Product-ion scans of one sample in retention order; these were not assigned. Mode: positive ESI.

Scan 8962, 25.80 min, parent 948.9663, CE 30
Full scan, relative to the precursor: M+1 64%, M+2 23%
85.1010	4%
102.1275	100%

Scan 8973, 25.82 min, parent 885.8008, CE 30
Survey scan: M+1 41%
71.0855	38%
74.0963	56%
92.0099	100%
102.8674	44%
110.9578	51%
585.5571	50%

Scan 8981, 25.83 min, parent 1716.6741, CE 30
215.0744	3%
415.4326	3%
584.5663	9%
587.5745	6%
606.5494	14%
688.8356	4%
694.8141	3%
867.7363	4%
868.7462	3%
869.8279	100%
870.8376	4%

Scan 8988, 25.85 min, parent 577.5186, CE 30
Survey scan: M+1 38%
55.0542	18%
57.0699	88%
67.0541	52%
69.0697	60%
71.0854	60%
81.0698	62%
83.0853	78%
85.1010	48%
93.0699	19%
95.0852	100%
97.1010	45%
109.1010	54%
111.1170	21%
121.1011	31%
123.1165	20%
128.9769	15%
135.1167	15%
238.0219	20%
421.1892	18%
488.6578	18%
501.1546	21%
577.5134	81%

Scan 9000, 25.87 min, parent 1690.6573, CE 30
117.6118	4%
159.9667	4%
178.7331	5%
187.2206	5%
218.2570	5%
354.4726	8%
565.5928	8%
580.5266	10%
584.5675	9%
587.5712	11%
606.5426	15%
607.5452	9%
694.8485	8%
726.9070	7%
777.4664	8%
843.8181	59%
844.8167	67%
869.8305	100%
870.8329	86%
1038.8927	9%
1150.2107	8%
1260.4741	9%

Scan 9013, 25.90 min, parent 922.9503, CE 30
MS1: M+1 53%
74.0963	3%
102.1275	100%

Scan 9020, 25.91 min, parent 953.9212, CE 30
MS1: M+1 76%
88.1117	100%
92.0090	4%

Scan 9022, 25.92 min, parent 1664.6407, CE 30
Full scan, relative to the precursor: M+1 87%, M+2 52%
558.5474	8%
580.5294	11%
587.5751	4%
755.7099	3%
841.7177	5%
843.8167	100%
844.8208	6%

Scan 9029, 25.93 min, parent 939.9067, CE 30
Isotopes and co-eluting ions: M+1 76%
74.0961	100%
92.0086	5%

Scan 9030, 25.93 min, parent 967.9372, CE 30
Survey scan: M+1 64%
85.1010	3%
102.1275	100%

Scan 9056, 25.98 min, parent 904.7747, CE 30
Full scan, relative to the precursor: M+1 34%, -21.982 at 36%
74.0961	71%
76.8738	38%
85.1010	34%
92.0102	100%
95.0854	35%
102.1276	53%
119.1170	37%
135.9960	41%
242.2819	35%
252.7626	39%
480.3242	41%
552.5261	45%
696.3597	46%

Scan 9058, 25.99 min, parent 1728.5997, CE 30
120.5782	4%
126.9100	6%
154.0966	5%
156.3723	5%
161.4958	5%
170.6694	5%
228.5659	8%
232.2068	6%
486.0829	8%
540.8182	9%
584.5675	13%
606.5373	21%
862.7826	76%
863.7861	65%
888.7999	100%
889.8076	82%
1029.7478	11%
1334.2975	11%

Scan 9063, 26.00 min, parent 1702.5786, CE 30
558.5477	5%
580.5285	7%
584.5673	7%
599.4999	9%
600.5027	4%
606.5470	8%
607.5481	6%
750.8833	3%
862.7842	100%
862.9483	4%
863.7841	86%
1204.3606	3%

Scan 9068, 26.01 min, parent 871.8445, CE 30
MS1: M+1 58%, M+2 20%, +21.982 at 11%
88.1121	33%
92.0087	100%
205.8640	25%
219.2638	24%
325.0559	24%
422.7770	25%

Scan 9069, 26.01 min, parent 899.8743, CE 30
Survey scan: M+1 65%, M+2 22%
65.8925	21%
88.1118	84%
92.0095	100%
170.9347	25%
293.6852	25%
430.4554	29%
448.0794	26%
480.3646	27%
532.2733	27%
624.9592	30%

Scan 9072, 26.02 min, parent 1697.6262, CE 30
135.4091	5%
137.7540	5%
138.2943	6%
148.8732	5%
155.1749	5%
165.9180	7%
265.2525	9%
337.0191	9%
403.8168	8%
558.5434	80%
559.5507	35%
577.5145	85%
578.5189	36%
584.5609	100%
585.5650	44%
1495.3282	11%
1500.2601	12%

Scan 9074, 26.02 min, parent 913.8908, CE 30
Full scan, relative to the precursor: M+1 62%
74.0963	100%

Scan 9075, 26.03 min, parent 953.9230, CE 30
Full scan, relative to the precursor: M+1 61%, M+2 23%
88.1117	100%

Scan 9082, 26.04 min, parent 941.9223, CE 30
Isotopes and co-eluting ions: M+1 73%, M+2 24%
102.1275	100%

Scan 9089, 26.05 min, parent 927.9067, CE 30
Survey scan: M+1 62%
88.1117	100%

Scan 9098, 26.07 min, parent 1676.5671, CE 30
138.3647	3%
216.3527	4%
243.1799	5%
277.4708	6%
404.2376	5%
530.0882	7%
558.5436	11%
559.5566	6%
577.5281	7%
580.5333	12%
599.5015	8%
600.4278	7%
600.5037	7%
607.5360	6%
725.9716	7%
749.4742	8%
760.3943	7%
805.0723	6%
836.7696	67%
837.7727	56%
862.7827	100%
863.7848	89%

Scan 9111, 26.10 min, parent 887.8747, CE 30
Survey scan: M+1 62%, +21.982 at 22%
74.0963	100%

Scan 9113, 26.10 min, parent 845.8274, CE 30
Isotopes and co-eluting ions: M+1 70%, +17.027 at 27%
88.8934	13%
91.0350	10%
92.0079	100%
95.0852	17%
124.9877	13%
203.1101	12%
262.1921	14%
565.5931	25%
831.1752	16%

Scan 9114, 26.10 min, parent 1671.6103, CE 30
115.6420	6%
121.0626	7%
225.3703	11%
226.2132	11%
343.1587	11%
402.9918	13%
551.5046	31%
558.5454	100%
559.5559	51%
577.5164	49%
584.5626	48%
585.5633	19%
831.1885	17%
1007.2343	17%

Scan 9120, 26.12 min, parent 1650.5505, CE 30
551.5062	6%
552.5022	6%
558.5452	11%
559.5464	7%
573.4833	5%
574.4869	4%
580.5242	15%
581.5328	7%
836.7686	100%
837.7717	99%
1065.0237	4%
1455.9386	4%
1532.3284	5%

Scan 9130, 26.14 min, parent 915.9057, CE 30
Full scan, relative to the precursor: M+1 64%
74.0961	4%
102.1275	100%

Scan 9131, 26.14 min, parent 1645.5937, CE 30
167.9050	5%
222.6102	6%
449.8753	6%
551.4996	52%
558.5463	100%

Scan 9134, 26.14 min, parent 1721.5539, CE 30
136.7368	12%
146.9908	13%
152.9895	12%
379.3525	18%
524.8389	20%
619.8926	23%
683.1209	22%
696.3544	28%
714.5038	21%
862.7784	56%
863.7869	52%
881.7569	99%
882.7507	100%
907.7711	78%
908.7741	61%
1122.4985	28%

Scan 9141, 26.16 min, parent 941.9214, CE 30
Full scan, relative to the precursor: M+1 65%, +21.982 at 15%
92.0102	9%
102.1274	100%

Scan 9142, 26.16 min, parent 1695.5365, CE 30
140.5936	4%
238.5051	6%
251.7513	6%
272.0031	7%
307.9840	6%
347.0677	6%
520.8439	8%
577.5209	7%
580.5242	13%
599.5007	24%
603.5476	11%
626.5107	8%
836.7699	39%
837.7733	29%
881.7540	100%
882.7526	100%
1082.1997	9%

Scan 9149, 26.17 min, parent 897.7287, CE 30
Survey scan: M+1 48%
71.0851	74%
81.0698	86%
85.1002	76%
88.1118	100%
92.0082	71%
99.8694	75%
201.2361	83%
436.8615	83%
862.7840	100%

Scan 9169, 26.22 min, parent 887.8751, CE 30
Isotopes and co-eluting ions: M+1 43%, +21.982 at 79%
74.0963	100%
92.0098	14%

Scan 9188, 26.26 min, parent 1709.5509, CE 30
121.1003	13%
126.3234	9%
127.4821	10%
138.9267	9%
165.2798	11%
181.3685	12%
194.7193	11%
197.3004	13%
204.7415	12%
209.8136	11%
504.8690	17%
551.5044	34%
577.5161	100%
578.5193	37%
603.5339	28%
604.5236	21%
977.4685	20%
1172.4294	23%
1510.4955	21%
1584.0647	21%

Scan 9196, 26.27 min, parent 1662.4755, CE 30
135.9928	5%
138.1359	6%
160.1140	5%
309.4815	7%
340.7354	9%
551.5033	19%
573.4824	16%
574.4911	15%
577.5145	9%
580.6746	10%
599.5009	17%
617.0337	9%
617.3535	10%
720.8100	9%
805.3953	10%
829.7285	68%
830.7269	62%
855.7379	98%
856.7463	100%
917.4572	11%
1085.2167	10%
1605.6207	11%

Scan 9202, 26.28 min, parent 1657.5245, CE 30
187.0210	4%
235.6115	4%
239.2370	6%
335.2033	5%
424.0983	5%
551.4998	100%
552.5065	42%
577.5164	64%
578.5221	38%
1595.8392	6%

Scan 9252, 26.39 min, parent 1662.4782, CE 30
121.5467	4%
271.9861	6%
281.5933	6%
375.8940	6%
551.5045	16%
552.5136	10%
571.4738	11%
573.4845	22%
599.4995	13%
829.7214	52%
830.7213	64%
855.7361	96%
856.7470	100%

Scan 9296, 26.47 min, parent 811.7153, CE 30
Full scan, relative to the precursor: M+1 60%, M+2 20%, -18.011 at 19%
71.0852	25%
215.0187	24%
236.9001	25%
355.7065	28%
382.8412	24%
406.1679	23%
811.7076	100%

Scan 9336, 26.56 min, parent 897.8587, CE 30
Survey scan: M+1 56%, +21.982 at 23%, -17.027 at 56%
67.0538	22%
69.0695	17%
71.0851	29%
74.0961	51%
81.0695	29%
92.0074	28%
92.0124	19%
95.0852	40%
155.1267	19%
174.1323	21%
257.2078	17%
264.7616	16%
474.1978	22%
593.6133	19%
606.5471	20%
612.5923	27%
615.6035	26%
897.8579	100%

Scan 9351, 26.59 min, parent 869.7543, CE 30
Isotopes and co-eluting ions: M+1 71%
67.0542	17%
69.0698	19%
71.0856	27%
81.0698	21%
83.0854	30%
85.1013	17%
92.0083	14%
95.0856	28%
109.1008	15%
144.0573	16%
438.2993	16%
869.7490	100%

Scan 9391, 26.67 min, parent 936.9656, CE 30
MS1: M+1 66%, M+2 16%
71.0854	4%
88.1118	100%
92.0073	6%

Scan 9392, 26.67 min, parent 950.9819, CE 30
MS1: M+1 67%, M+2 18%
85.1009	4%
92.0111	3%
102.1275	100%

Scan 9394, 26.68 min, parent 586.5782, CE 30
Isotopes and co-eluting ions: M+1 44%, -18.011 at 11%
57.0698	62%
67.0541	28%
69.0700	17%
71.0854	59%
81.0697	26%
82.0761	19%
85.1009	50%
95.0853	65%
109.1009	33%
586.5731	100%

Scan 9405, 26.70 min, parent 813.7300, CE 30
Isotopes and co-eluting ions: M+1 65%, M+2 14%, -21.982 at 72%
57.0698	13%
60.9490	6%
71.0852	8%
92.0073	15%
92.0120	12%
109.0523	6%
184.0741	10%
418.0138	9%
533.8173	9%
588.3479	9%
813.7269	100%

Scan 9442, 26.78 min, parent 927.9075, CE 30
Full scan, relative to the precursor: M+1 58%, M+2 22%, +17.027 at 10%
89.0131	22%
92.0086	100%
92.0132	26%
174.0521	26%
214.9648	26%
272.2806	25%
308.8475	29%
359.2567	27%
397.9986	27%
579.8794	30%
582.2486	34%
775.2198	32%

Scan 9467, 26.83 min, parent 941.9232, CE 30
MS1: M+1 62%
74.0963	100%
92.0094	3%

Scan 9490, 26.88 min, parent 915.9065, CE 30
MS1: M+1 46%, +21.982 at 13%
74.0963	100%
92.0078	6%

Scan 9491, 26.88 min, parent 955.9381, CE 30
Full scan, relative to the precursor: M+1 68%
71.0853	5%
88.1117	100%
92.0094	9%
95.0853	3%

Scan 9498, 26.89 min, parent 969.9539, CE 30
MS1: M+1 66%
85.1008	5%
92.0050	6%
92.0112	13%
102.1274	100%
164.7951	3%
274.2593	4%
900.3120	4%
949.4901	4%

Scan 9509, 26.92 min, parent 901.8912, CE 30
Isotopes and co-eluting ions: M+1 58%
88.1117	100%
92.0082	85%
191.2274	23%
271.7526	27%
433.8346	29%
481.1587	30%
592.9261	28%
847.8557	29%

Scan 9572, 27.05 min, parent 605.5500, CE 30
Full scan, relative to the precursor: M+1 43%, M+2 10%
55.0546	27%
57.0700	84%
67.0541	38%
69.0698	44%
71.0853	60%
81.0695	64%
83.0853	56%
85.1010	32%
92.0087	29%
93.0698	10%
95.0852	86%
97.1012	49%
109.1010	41%
111.1174	22%
121.1015	22%
123.1171	25%
135.1174	22%
137.1327	8%
149.1327	11%
490.5080	8%
537.5875	8%
605.5439	100%

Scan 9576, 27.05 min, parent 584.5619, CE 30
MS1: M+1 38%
57.0698	25%
69.0697	51%
81.0698	48%
83.0852	30%
92.0104	32%
95.0853	83%
103.0676	29%
121.1011	29%
123.1166	28%
162.8693	28%
456.2879	29%
584.5569	100%

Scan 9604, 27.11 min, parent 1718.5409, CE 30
128.4358	7%
134.8099	8%
134.8208	9%
155.8562	8%
179.0152	8%
230.8841	9%
233.0869	10%
672.2285	13%
857.7532	78%
858.7596	58%
883.7704	97%
884.7669	100%

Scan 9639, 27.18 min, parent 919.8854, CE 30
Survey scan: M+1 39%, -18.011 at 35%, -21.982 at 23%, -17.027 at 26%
67.0539	34%
71.0854	100%
85.1009	82%
86.1070	32%
88.0893	30%
88.1118	51%
95.0852	54%
97.1012	32%
102.1276	84%
109.1013	37%
120.1487	27%
120.8973	32%
124.0336	34%
152.0426	31%
205.9088	32%
273.2929	32%
572.5972	55%
648.1204	42%

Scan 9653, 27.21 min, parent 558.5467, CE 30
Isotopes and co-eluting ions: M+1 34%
57.0700	55%
71.0854	57%
81.0695	21%
83.0852	45%
85.1007	21%
92.0120	21%
95.0852	44%
109.1013	26%
172.0878	20%
273.9192	24%
276.7135	21%
558.5440	100%

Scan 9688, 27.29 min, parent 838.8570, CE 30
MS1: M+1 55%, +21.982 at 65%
67.0541	36%
71.0850	39%
81.0696	55%
83.0852	36%
85.1010	40%
92.0098	47%
95.0852	86%
109.1005	38%
196.1774	29%
308.3381	27%
530.0366	40%
558.5432	100%
565.5919	66%
611.2601	34%

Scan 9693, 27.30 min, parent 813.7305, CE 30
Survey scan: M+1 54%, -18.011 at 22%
92.0066	47%
92.0127	42%
246.2455	19%
497.1795	22%
608.5942	22%
813.7338	100%

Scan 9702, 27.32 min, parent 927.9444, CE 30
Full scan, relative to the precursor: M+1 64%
65.8876	3%
88.1114	5%
92.0102	4%
102.1274	100%
151.0555	3%
160.9543	4%
274.9506	4%
451.2720	4%
570.1309	4%
653.2356	4%

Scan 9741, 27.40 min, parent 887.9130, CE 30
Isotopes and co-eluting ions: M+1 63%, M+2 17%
71.0855	4%
88.1117	100%
92.0103	9%
630.5455	4%

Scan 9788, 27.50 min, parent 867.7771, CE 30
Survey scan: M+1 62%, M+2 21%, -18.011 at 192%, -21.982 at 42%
67.0542	16%
69.0700	15%
71.0854	51%
81.0698	24%
83.0854	29%
85.1010	29%
92.0071	17%
92.0113	25%
95.0856	31%
97.1006	22%
109.1004	18%
172.0061	16%
213.1662	19%
315.9101	17%
400.9543	16%
449.4868	15%
536.4172	16%
565.5180	32%
566.5199	58%
580.5356	40%
594.5474	55%
867.7850	100%

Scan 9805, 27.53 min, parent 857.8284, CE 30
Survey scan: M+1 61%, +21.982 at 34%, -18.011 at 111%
71.0852	31%
85.8896	25%
92.0072	100%
92.0132	63%
95.0858	46%
120.8800	36%
210.9273	30%
389.3654	33%
558.5488	31%
577.5323	45%
743.8416	41%

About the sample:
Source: Mus musculus
Acquired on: Thermo Q Exactive Orbitrap
This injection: dose: 100 uM; material: differentiated adipocytes (cultured cells); cobalamin: 500 nM; strain: 3T3-L1; genotype: Bckdha knockout; time: 96 h; treatment: iso-FA 16:0[D7] tracer
Title: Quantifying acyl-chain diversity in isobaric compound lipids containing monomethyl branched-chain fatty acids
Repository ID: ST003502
